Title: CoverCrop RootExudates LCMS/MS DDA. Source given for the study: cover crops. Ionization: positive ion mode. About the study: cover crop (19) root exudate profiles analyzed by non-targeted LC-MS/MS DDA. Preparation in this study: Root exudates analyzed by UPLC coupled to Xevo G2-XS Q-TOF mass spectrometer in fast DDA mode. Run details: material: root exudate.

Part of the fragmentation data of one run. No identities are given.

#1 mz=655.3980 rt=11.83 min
89.057 (rel. 42) 175.101 (rel. 64) 223.007 (rel. 48) 270.130 (rel. 44) 301.070 (rel. 40) 327.998 (rel. 39) 334.850 (rel. 39) 379.209 (rel. 100) 417.214 (rel. 63) 444.796 (rel. 50) 514.305 (rel. 35) 567.584 (rel. 61) 606.809 (rel. 47) 609.442 (rel. 47) 622.069 (rel. 37) 637.383 (rel. 40) 641.366 (rel. 68) 643.135 (rel. 39)

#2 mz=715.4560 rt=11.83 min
84.087 (rel. 55) 117.086 (rel. 41) 117.092 (rel. 47) 126.120 (rel. 45) 133.088 (rel. 41) 215.094 (rel. 39) 305.075 (rel. 100) 327.206 (rel. 45) 330.084 (rel. 41) 361.207 (rel. 39) 483.373 (rel. 41) 489.153 (rel. 57) 541.032 (rel. 39) 575.505 (rel. 41) 612.587 (rel. 47) 663.432 (rel. 39) 675.309 (rel. 57) 675.378 (rel. 51)

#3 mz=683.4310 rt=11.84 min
101.064 (rel. 100) 130.036 (rel. 33) 238.142 (rel. 28) 244.163 (rel. 33) 276.159 (rel. 35) 334.654 (rel. 28) 339.920 (rel. 36) 385.216 (rel. 32) 406.329 (rel. 53) 430.683 (rel. 28) 439.785 (rel. 39) 456.320 (rel. 44) 490.319 (rel. 87) 503.851 (rel. 28) 575.364 (rel. 29) 649.920 (rel. 33) 653.537 (rel. 29) 655.732 (rel. 77)

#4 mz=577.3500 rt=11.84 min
73.044 (rel. 36) 203.032 (rel. 100) 262.104 (rel. 40) 273.945 (rel. 60) 309.273 (rel. 45) 315.876 (rel. 58) 365.239 (rel. 36) 402.809 (rel. 53) 405.232 (rel. 38) 443.386 (rel. 38) 463.968 (rel. 40) 464.194 (rel. 55) 475.381 (rel. 40) 495.393 (rel. 42) 545.701 (rel. 38) 548.347 (rel. 100) 548.387 (rel. 56) 554.373 (rel. 38)

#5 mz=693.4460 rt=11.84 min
89.063 (rel. 2) 173.123 (rel. 1) 337.170 (rel. 1) 401.303 (rel. 2) 453.119 (rel. 4) 454.148 (rel. 2) 493.056 (rel. 2) 501.202 (rel. 2) 553.304 (rel. 4) 571.914 (rel. 2) 597.670 (rel. 2) 606.383 (rel. 1) 621.419 (rel. 1) 621.666 (rel. 1) 645.412 (rel. 2) 670.757 (rel. 2) 675.487 (rel. 4) 693.456 (rel. 100)

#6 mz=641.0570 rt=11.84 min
146.094 (rel. 8) 228.234 (rel. 7) 270.255 (rel. 9) 329.313 (rel. 20) 417.298 (rel. 7) 447.305 (rel. 9) 461.741 (rel. 10) 468.382 (rel. 10) 492.907 (rel. 8) 507.365 (rel. 7) 523.353 (rel. 7) 554.865 (rel. 7) 583.169 (rel. 14) 596.401 (rel. 9) 599.393 (rel. 7) 605.494 (rel. 8) 612.382 (rel. 8) 641.058 (rel. 100)

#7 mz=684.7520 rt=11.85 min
105.070 (rel. 54) 123.115 (rel. 73) 189.124 (rel. 56) 245.971 (rel. 100) 263.208 (rel. 59) 330.206 (rel. 56) 339.072 (rel. 59) 341.112 (rel. 59) 499.552 (rel. 68) 503.963 (rel. 73) 597.204 (rel. 54) 601.316 (rel. 63) 606.720 (rel. 71) 639.498 (rel. 63) 644.956 (rel. 68) 652.348 (rel. 76) 658.180 (rel. 54) 671.748 (rel. 63)

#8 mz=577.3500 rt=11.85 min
131.072 (rel. 5) 153.092 (rel. 9) 220.038 (rel. 4) 301.079 (rel. 9) 307.715 (rel. 4) 347.305 (rel. 22) 349.202 (rel. 5) 441.336 (rel. 8) 469.888 (rel. 5) 473.264 (rel. 4) 475.382 (rel. 4) 519.786 (rel. 4) 525.832 (rel. 4) 546.405 (rel. 5) 556.348 (rel. 4) 577.349 (rel. 100)

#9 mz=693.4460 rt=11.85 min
105.069 (rel. 47) 175.133 (rel. 93) 291.233 (rel. 56) 349.042 (rel. 42) 422.830 (rel. 56) 453.111 (rel. 78) 478.029 (rel. 47) 487.937 (rel. 42) 536.539 (rel. 100) 579.366 (rel. 56) 580.369 (rel. 56) 606.432 (rel. 47) 611.942 (rel. 49) 612.972 (rel. 59) 634.356 (rel. 56) 665.895 (rel. 42) 680.760 (rel. 42) 691.126 (rel. 46)

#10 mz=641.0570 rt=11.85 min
71.086 (rel. 43) 81.069 (rel. 45) 177.112 (rel. 92) 229.139 (rel. 63) 241.231 (rel. 47) 296.143 (rel. 100) 313.353 (rel. 43) 320.190 (rel. 47) 373.230 (rel. 63) 389.133 (rel. 78) 486.059 (rel. 55) 518.351 (rel. 65) 520.180 (rel. 55) 523.516 (rel. 49) 542.383 (rel. 63) 567.408 (rel. 47) 609.000 (rel. 47) 613.863 (rel. 63)

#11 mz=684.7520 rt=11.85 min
125.136 (rel. 17) 133.091 (rel. 16) 175.112 (rel. 19) 183.101 (rel. 22) 187.068 (rel. 18) 244.070 (rel. 23) 283.278 (rel. 25) 283.851 (rel. 22) 295.193 (rel. 23) 395.143 (rel. 18) 478.016 (rel. 17) 538.346 (rel. 18) 550.600 (rel. 25) 625.309 (rel. 21) 645.275 (rel. 19) 665.424 (rel. 19) 672.666 (rel. 19) 684.756 (rel. 100)

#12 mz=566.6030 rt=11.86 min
88.047 (rel. 61) 117.093 (rel. 26) 135.082 (rel. 26) 160.086 (rel. 29) 177.113 (rel. 32) 247.066 (rel. 46) 293.010 (rel. 32) 305.804 (rel. 40) 306.154 (rel. 29) 326.052 (rel. 46) 443.818 (rel. 100) 463.186 (rel. 34) 479.302 (rel. 35) 480.913 (rel. 27) 498.016 (rel. 33) 507.301 (rel. 28) 533.341 (rel. 35) 537.218 (rel. 35)

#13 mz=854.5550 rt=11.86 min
83.086 (rel. 4) 117.084 (rel. 4) 205.236 (rel. 4) 319.005 (rel. 4) 439.120 (rel. 12) 468.970 (rel. 4) 476.523 (rel. 6) 591.028 (rel. 4) 598.908 (rel. 6) 608.981 (rel. 5) 616.371 (rel. 4) 642.209 (rel. 4) 689.035 (rel. 5) 796.396 (rel. 4) 826.363 (rel. 7) 837.360 (rel. 4) 846.533 (rel. 14) 854.550 (rel. 100)

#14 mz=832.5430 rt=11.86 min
59.050 (rel. 3) 233.189 (rel. 2) 317.721 (rel. 2) 355.060 (rel. 2) 382.963 (rel. 2) 431.263 (rel. 4) 463.243 (rel. 2) 496.808 (rel. 4) 543.668 (rel. 2) 547.577 (rel. 2) 601.204 (rel. 3) 627.874 (rel. 3) 668.146 (rel. 2) 692.860 (rel. 2) 703.404 (rel. 3) 770.247 (rel. 2) 798.974 (rel. 3) 832.546 (rel. 100)

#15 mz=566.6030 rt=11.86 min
111.046 (rel. 38) 200.866 (rel. 39) 298.355 (rel. 28) 303.084 (rel. 34) 320.263 (rel. 51) 386.229 (rel. 39) 423.298 (rel. 32) 432.400 (rel. 30) 478.291 (rel. 46) 485.951 (rel. 47) 510.281 (rel. 28) 520.316 (rel. 36) 525.397 (rel. 31) 543.327 (rel. 36) 545.739 (rel. 35) 548.993 (rel. 47) 552.362 (rel. 100) 556.081 (rel. 47)

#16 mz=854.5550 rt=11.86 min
140.072 (rel. 3) 254.159 (rel. 3) 366.929 (rel. 2) 373.239 (rel. 6) 518.873 (rel. 4) 554.988 (rel. 2) 590.090 (rel. 3) 626.444 (rel. 3) 719.974 (rel. 2) 741.466 (rel. 4) 770.992 (rel. 3) 772.964 (rel. 2) 783.455 (rel. 2) 810.121 (rel. 2) 813.925 (rel. 3) 819.555 (rel. 4) 838.328 (rel. 2) 854.558 (rel. 100)

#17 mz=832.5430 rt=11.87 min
101.103 (rel. 7) 177.109 (rel. 8) 283.046 (rel. 4) 355.081 (rel. 9) 417.030 (rel. 4) 425.316 (rel. 4) 438.261 (rel. 6) 504.103 (rel. 7) 528.593 (rel. 9) 562.943 (rel. 5) 578.106 (rel. 5) 593.482 (rel. 4) 607.058 (rel. 5) 630.262 (rel. 6) 706.372 (rel. 6) 788.094 (rel. 10) 793.833 (rel. 6) 832.539 (rel. 100)

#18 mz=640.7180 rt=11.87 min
89.061 (rel. 5) 215.049 (rel. 6) 267.224 (rel. 5) 283.262 (rel. 37) 311.292 (rel. 5) 379.831 (rel. 5) 402.118 (rel. 5) 469.827 (rel. 6) 511.003 (rel. 5) 531.823 (rel. 5) 580.332 (rel. 5) 599.259 (rel. 5) 599.459 (rel. 6) 616.534 (rel. 11) 618.014 (rel. 10) 624.371 (rel. 5) 626.699 (rel. 5) 640.723 (rel. 100)

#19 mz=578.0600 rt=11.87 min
104.087 (rel. 52) 137.060 (rel. 93) 137.138 (rel. 67) 147.118 (rel. 98) 161.138 (rel. 59) 179.177 (rel. 72) 231.067 (rel. 67) 277.220 (rel. 54) 313.143 (rel. 52) 358.267 (rel. 61) 400.255 (rel. 61) 444.175 (rel. 54) 468.948 (rel. 65) 475.684 (rel. 54) 493.326 (rel. 54) 535.861 (rel. 100) 537.281 (rel. 59) 574.301 (rel. 72)

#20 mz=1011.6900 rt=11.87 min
472.298 (rel. 1) 492.126 (rel. 1) 520.250 (rel. 1) 580.796 (rel. 1) 581.104 (rel. 1) 583.104 (rel. 1) 737.476 (rel. 2) 749.736 (rel. 1) 887.984 (rel. 1) 899.067 (rel. 1) 911.497 (rel. 1) 930.973 (rel. 1) 970.967 (rel. 1) 971.839 (rel. 3) 975.920 (rel. 1) 989.137 (rel. 1) 995.596 (rel. 1) 1011.683 (rel. 100)

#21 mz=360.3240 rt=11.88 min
65.043 (rel. 48) 69.072 (rel. 32) 78.953 (rel. 30) 105.030 (rel. 30) 116.051 (rel. 29) 118.064 (rel. 29) 123.114 (rel. 77) 145.102 (rel. 29) 175.061 (rel. 100) 186.867 (rel. 32) 188.005 (rel. 29) 219.130 (rel. 33) 231.120 (rel. 46) 231.196 (rel. 43) 232.147 (rel. 35) 235.069 (rel. 49) 273.173 (rel. 36) 354.368 (rel. 33)

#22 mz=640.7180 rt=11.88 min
255.233 (rel. 11) 256.231 (rel. 6) 265.108 (rel. 4) 283.252 (rel. 16) 283.266 (rel. 100) 284.267 (rel. 19) 300.893 (rel. 5) 308.227 (rel. 6) 311.298 (rel. 8) 311.311 (rel. 17) 314.212 (rel. 4) 358.339 (rel. 4) 439.318 (rel. 5) 448.662 (rel. 4) 481.484 (rel. 4) 507.440 (rel. 4) 556.654 (rel. 4) 557.085 (rel. 4)

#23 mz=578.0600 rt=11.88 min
107.963 (rel. 40) 171.011 (rel. 63) 210.188 (rel. 65) 211.064 (rel. 35) 221.095 (rel. 36) 263.319 (rel. 41) 299.203 (rel. 35) 299.288 (rel. 62) 301.076 (rel. 100) 334.831 (rel. 41) 415.048 (rel. 43) 418.207 (rel. 36) 424.739 (rel. 48) 429.886 (rel. 43) 456.047 (rel. 44) 473.082 (rel. 40) 497.293 (rel. 36) 537.328 (rel. 38)

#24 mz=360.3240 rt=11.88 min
69.069 (rel. 98) 134.102 (rel. 45) 139.012 (rel. 53) 147.025 (rel. 87) 169.082 (rel. 62) 203.085 (rel. 92) 221.125 (rel. 49) 231.133 (rel. 58) 243.101 (rel. 51) 245.164 (rel. 62) 257.169 (rel. 79) 278.003 (rel. 53) 319.059 (rel. 64) 319.145 (rel. 47) 327.977 (rel. 81) 342.246 (rel. 45) 343.235 (rel. 49) 360.327 (rel. 100)

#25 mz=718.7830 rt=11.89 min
113.098 (rel. 4) 289.081 (rel. 3) 297.030 (rel. 4) 477.266 (rel. 4) 524.424 (rel. 4) 535.955 (rel. 6) 559.052 (rel. 3) 567.028 (rel. 5) 574.918 (rel. 3) 576.155 (rel. 5) 577.492 (rel. 4) 577.539 (rel. 4) 579.235 (rel. 5) 599.839 (rel. 6) 661.261 (rel. 4) 667.685 (rel. 4) 697.977 (rel. 7) 718.786 (rel. 100)

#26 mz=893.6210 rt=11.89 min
134.089 (rel. 2) 453.904 (rel. 2) 456.855 (rel. 2) 490.967 (rel. 2) 639.252 (rel. 2) 666.082 (rel. 1) 678.419 (rel. 1) 702.976 (rel. 1) 703.044 (rel. 2) 720.250 (rel. 1) 723.945 (rel. 2) 727.491 (rel. 2) 763.120 (rel. 2) 795.568 (rel. 2) 801.474 (rel. 2) 878.131 (rel. 1) 892.110 (rel. 2) 893.617 (rel. 100)

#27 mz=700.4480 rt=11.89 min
117.093 (rel. 89) 126.058 (rel. 45) 177.119 (rel. 70) 184.077 (rel. 66) 203.144 (rel. 77) 237.153 (rel. 50) 281.044 (rel. 52) 375.308 (rel. 59) 458.761 (rel. 50) 538.638 (rel. 55) 564.963 (rel. 48) 570.044 (rel. 52) 622.397 (rel. 68) 641.401 (rel. 64) 649.792 (rel. 100) 671.457 (rel. 54) 671.917 (rel. 84) 672.273 (rel. 70)

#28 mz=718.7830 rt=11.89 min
89.059 (rel. 3) 101.057 (rel. 4) 139.050 (rel. 3) 157.098 (rel. 3) 205.148 (rel. 5) 345.187 (rel. 5) 350.883 (rel. 3) 373.234 (rel. 11) 425.935 (rel. 3) 447.325 (rel. 5) 475.780 (rel. 3) 525.613 (rel. 3) 538.470 (rel. 3) 573.958 (rel. 5) 657.555 (rel. 3) 695.411 (rel. 3) 695.448 (rel. 5) 718.787 (rel. 100)

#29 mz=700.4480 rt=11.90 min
117.092 (rel. 2) 158.094 (rel. 2) 175.134 (rel. 2) 201.135 (rel. 3) 222.147 (rel. 4) 257.252 (rel. 3) 288.203 (rel. 4) 386.973 (rel. 3) 444.254 (rel. 2) 503.213 (rel. 2) 503.304 (rel. 4) 631.583 (rel. 2) 632.378 (rel. 2) 656.242 (rel. 3) 662.762 (rel. 3) 670.712 (rel. 2) 683.486 (rel. 3) 700.457 (rel. 100)

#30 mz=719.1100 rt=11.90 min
133.084 (rel. 88) 165.106 (rel. 63) 180.104 (rel. 37) 252.164 (rel. 62) 354.857 (rel. 38) 384.270 (rel. 45) 441.335 (rel. 100) 456.757 (rel. 33) 493.352 (rel. 40) 511.917 (rel. 42) 584.315 (rel. 40) 658.280 (rel. 77) 661.265 (rel. 73) 668.932 (rel. 55) 681.909 (rel. 35) 694.463 (rel. 53) 705.859 (rel. 35) 714.558 (rel. 63)
